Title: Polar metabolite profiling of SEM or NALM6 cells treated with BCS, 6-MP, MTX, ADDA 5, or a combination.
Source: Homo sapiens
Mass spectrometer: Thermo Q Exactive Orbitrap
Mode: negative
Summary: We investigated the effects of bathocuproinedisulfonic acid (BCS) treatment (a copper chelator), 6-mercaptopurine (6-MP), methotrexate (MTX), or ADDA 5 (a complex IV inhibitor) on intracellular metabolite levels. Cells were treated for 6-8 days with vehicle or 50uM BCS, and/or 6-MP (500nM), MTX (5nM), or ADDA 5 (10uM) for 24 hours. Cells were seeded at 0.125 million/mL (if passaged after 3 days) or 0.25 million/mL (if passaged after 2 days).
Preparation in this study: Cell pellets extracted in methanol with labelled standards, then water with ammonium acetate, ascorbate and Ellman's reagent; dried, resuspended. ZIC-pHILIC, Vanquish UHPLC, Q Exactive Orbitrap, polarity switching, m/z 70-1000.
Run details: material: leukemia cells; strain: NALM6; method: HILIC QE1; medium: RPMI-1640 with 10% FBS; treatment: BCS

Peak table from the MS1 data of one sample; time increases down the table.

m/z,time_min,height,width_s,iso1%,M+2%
255.061,2.23,1.4e6,4,-,-
177.067,2.23,1.4e6,6,-,-
479.091,2.23,1.4e6,6,32,-
120.999,2.23,1.3e6,6,-,-
274.003,2.23,1.3e6,6,-,-
152.018,2.23,1.3e6,6,-,-
693.109,2.23,1.3e6,5,35,-
429.088,2.23,1.3e6,6,29,-
185.969,2.23,1.1e6,6,-,-
300.045,2.23,9.1e5,5,11,-
392.056,2.23,9.0e5,5,-,-
534.084,2.23,8.8e5,6,21,-
582.095,2.23,8.7e5,7,33,-
299.116,2.23,8.3e5,11,-,-
249.088,2.23,7.8e5,5,-,-
229.959,2.23,7.5e5,6,-,-
224.039,2.23,7.5e5,5,-,-
185.118,2.23,7.3e5,6,-,-
433.098,2.23,6.9e5,6,28,33
167.005,2.23,6.0e5,6,-,-
205.160,2.23,5.2e5,11,-,-
304.023,2.23,5.2e5,8,-,-
401.056,2.23,4.3e5,4,-,-
289.932,2.23,4.3e5,6,-,-
433.029,2.23,4.2e5,10,-,-
412.974,2.23,4.2e5,5,-,-
271.120,2.23,4.2e5,4,-,-
344.036,2.23,4.2e5,5,-,-
443.038,2.23,4.1e5,6,-,-
226.182,2.23,4.1e5,5,-,-
276.012,2.25,1.2e6,5,-,-
279.045,2.25,1.2e6,5,-,-
256.020,2.25,4.2e5,6,-,-
115.077,2.26,5.5e6,6,-,-
323.035,2.26,4.2e6,5,18,-
381.002,2.26,3.3e6,5,19,-
164.059,2.26,2.9e6,6,-,-
260.050,2.26,2.2e6,5,18,-
348.067,2.26,2.2e6,4,16,-
458.068,2.26,2.1e6,4,21,-
232.073,2.26,2.0e6,5,12,-
312.055,2.26,1.9e6,4,15,29
163.077,2.26,1.5e6,5,-,-
400.062,2.26,1.5e6,4,-,-
267.063,2.26,1.5e6,3,23,-
304.040,2.26,1.4e6,5,16,-
106.041,2.26,1.2e6,5,-,-
165.031,2.26,1.2e6,37,-,-
381.982,2.26,1.2e6,5,-,-
430.072,2.26,1.2e6,4,22,-
547.955,2.26,9.6e5,4,24,-
428.003,2.26,8.9e5,8,-,-
246.089,2.26,7.7e5,4,-,-
173.118,2.26,7.7e5,8,-,-
157.087,2.26,7.5e5,10,-,-
386.083,2.26,7.3e5,4,-,-
295.899,2.26,7.0e5,4,-,-
504.073,2.26,6.9e5,5,26,-
428.056,2.26,6.3e5,4,-,-
296.024,2.26,6.2e5,4,-,-
81.046,2.26,6.1e5,5,-,-
550.079,2.26,6.1e5,6,17,-
256.156,2.26,5.5e5,5,-,-
445.083,2.26,5.3e5,4,-,-
414.078,2.26,5.2e5,4,-,-
241.145,2.26,5.2e5,5,-,-
403.127,2.26,4.7e5,9,-,-
114.020,2.26,4.5e5,8,-,-
125.036,2.26,4.2e5,43,-,-
321.073,2.26,4.2e5,6,-,-
231.975,2.26,4.2e5,2,-,-
396.034,2.28,5.6e6,5,13,8
584.111,2.28,1.5e6,4,27,-
471.993,2.28,1.1e6,5,-,-
505.122,2.28,7.5e5,6,-,-
520.069,2.28,7.3e5,8,19,-
600.106,2.28,4.3e5,5,-,-
95.025,2.29,2.0e6,19,-,-
86.025,2.29,7.4e5,50,-,-
267.099,2.29,6.4e5,4,-,-
136.054,2.34,3.8e6,11,-,-
253.047,2.34,3.8e6,9,-,-
106.017,2.34,2.6e6,19,-,-
497.094,2.34,2.5e6,8,30,-
491.107,2.34,2.4e6,5,26,-
260.029,2.34,1.3e6,7,-,-
117.046,2.34,1.2e6,8,-,-
119.025,2.34,9.9e5,11,-,-
290.061,2.34,8.4e5,8,-,-
519.071,2.34,7.8e5,7,-,-
229.023,2.34,7.6e5,11,-,-
507.102,2.34,6.2e5,5,9,-
513.067,2.34,5.7e5,4,-,-
661.057,2.34,5.7e5,8,45,-
382.995,2.34,5.7e5,9,-,-
534.047,2.34,5.6e5,8,-,-
373.992,2.34,5.5e5,12,10,-
197.057,2.34,5.3e5,16,-,-
339.084,2.34,5.1e5,12,-,-
336.978,2.34,4.7e5,4,-,-
385.035,2.34,4.6e5,4,-,-
287.052,2.34,4.5e5,13,-,-
221.999,2.34,4.1e5,8,-,-
518.052,2.36,4.4e6,9,-,-
109.041,2.37,4.8e6,34,-,-
123.056,2.37,2.0e6,13,-,-
123.020,2.37,2.0e6,19,-,-
176.035,2.37,1.1e6,6,-,-
148.994,2.37,6.2e5,6,-,-
195.041,2.37,4.1e5,10,-,-
126.996,2.39,1.9e6,6,-,-
115.004,2.39,1.4e6,22,-,-
153.023,2.39,1.2e6,6,-,-
153.031,2.39,5.9e5,35,-,-
128.993,2.39,5.6e5,6,-,-
236.003,2.42,4.9e6,7,10,6
277.029,2.42,4.1e6,7,14,4
122.025,2.42,3.9e6,32,-,-
167.046,2.42,3.4e6,13,-,-
105.046,2.42,3.3e6,13,-,-
279.993,2.42,2.7e6,4,10,-
135.051,2.42,2.6e6,6,-,-
135.062,2.42,2.4e6,14,-,-
112.040,2.42,2.0e6,19,-,-
93.046,2.42,1.5e6,8,-,-
129.056,2.42,1.4e6,21,-,-
139.051,2.42,1.3e6,21,-,-
140.035,2.42,1.0e6,30,-,-
560.993,2.42,8.7e5,7,25,-
135.065,2.42,8.6e5,6,-,-
519.054,2.42,8.2e5,14,-,-
82.030,2.42,5.3e5,13,-,-
172.052,2.42,5.3e5,8,-,-
158.986,2.42,4.8e5,6,-,-
121.046,2.42,4.3e5,6,-,-
199.976,2.50,6.0e6,11,-,-
201.973,2.50,2.0e6,11,-,-
561.148,2.50,1.2e6,12,-,-
413.954,2.50,1.1e6,7,24,-
199.010,2.50,7.5e5,6,-,-
229.023,2.50,7.1e5,3,-,-
212.003,2.50,4.5e5,18,-,-
141.983,2.53,5.4e6,8,8,29
126.996,2.53,4.1e6,6,-,-
138.002,2.53,2.6e6,13,-,-
177.031,2.53,2.2e6,19,-,-
168.013,2.53,1.6e6,29,-,-
151.010,2.53,1.2e6,11,-,-
219.078,2.53,8.0e5,21,-,-
192.067,2.53,7.6e5,16,-,-
193.025,2.53,6.8e5,6,-,-
193.016,2.53,6.4e5,5,-,-
152.035,2.53,5.7e5,40,-,-
211.098,2.53,5.0e5,18,-,-
195.030,2.53,4.6e5,10,-,-
149.072,2.53,4.2e5,16,-,-
147.020,2.53,4.0e5,24,-,-
272.050,2.55,5.3e6,6,14,4
278.013,2.55,3.0e6,6,14,-
591.160,2.55,2.8e6,3,34,7
324.019,2.55,2.2e6,6,-,-
338.100,2.55,2.2e6,3,22,-
407.002,2.55,1.5e6,5,17,4
260.029,2.55,1.5e6,3,54,-
620.041,2.55,1.1e6,8,37,9
290.061,2.55,1.1e6,6,16,-
260.050,2.55,9.7e5,6,-,-
519.071,2.55,9.1e5,5,-,-
552.094,2.55,8.6e5,6,53,-
353.100,2.55,7.8e5,3,-,-
222.982,2.55,7.6e5,6,-,-
662.982,2.55,6.9e5,4,13,-
101.061,2.55,6.5e5,21,-,-
392.056,2.55,6.4e5,3,-,-
263.068,2.55,5.9e5,6,-,-
322.003,2.55,5.7e5,8,-,-
312.996,2.55,5.6e5,8,-,-
293.078,2.55,5.3e5,5,-,-
602.121,2.55,5.3e5,8,-,-
458.067,2.55,5.1e5,4,-,-
275.068,2.55,5.1e5,3,-,-
523.086,2.55,4.9e5,10,-,-
378.041,2.55,4.8e5,6,9,-
398.970,2.55,4.7e5,6,-,-
256.237,2.55,4.7e5,8,-,-
393.041,2.55,4.6e5,8,-,-
336.084,2.55,4.5e5,5,-,-
137.025,2.55,4.5e5,21,-,-
562.152,2.55,4.3e5,16,-,-
214.985,2.58,4.6e5,21,-,-
235.073,2.61,9.3e5,8,16,-
284.024,2.61,8.0e5,13,-,-
384.981,2.63,9.2e5,11,5,-
382.007,2.63,4.7e5,11,-,-
128.035,2.63,4.9e6,48,-,-
147.057,2.63,2.9e6,18,-,-
183.995,2.63,2.7e6,16,-,-
163.051,2.63,2.6e6,43,-,-
135.030,2.63,2.6e6,19,-,-
205.062,2.63,9.9e5,18,-,-
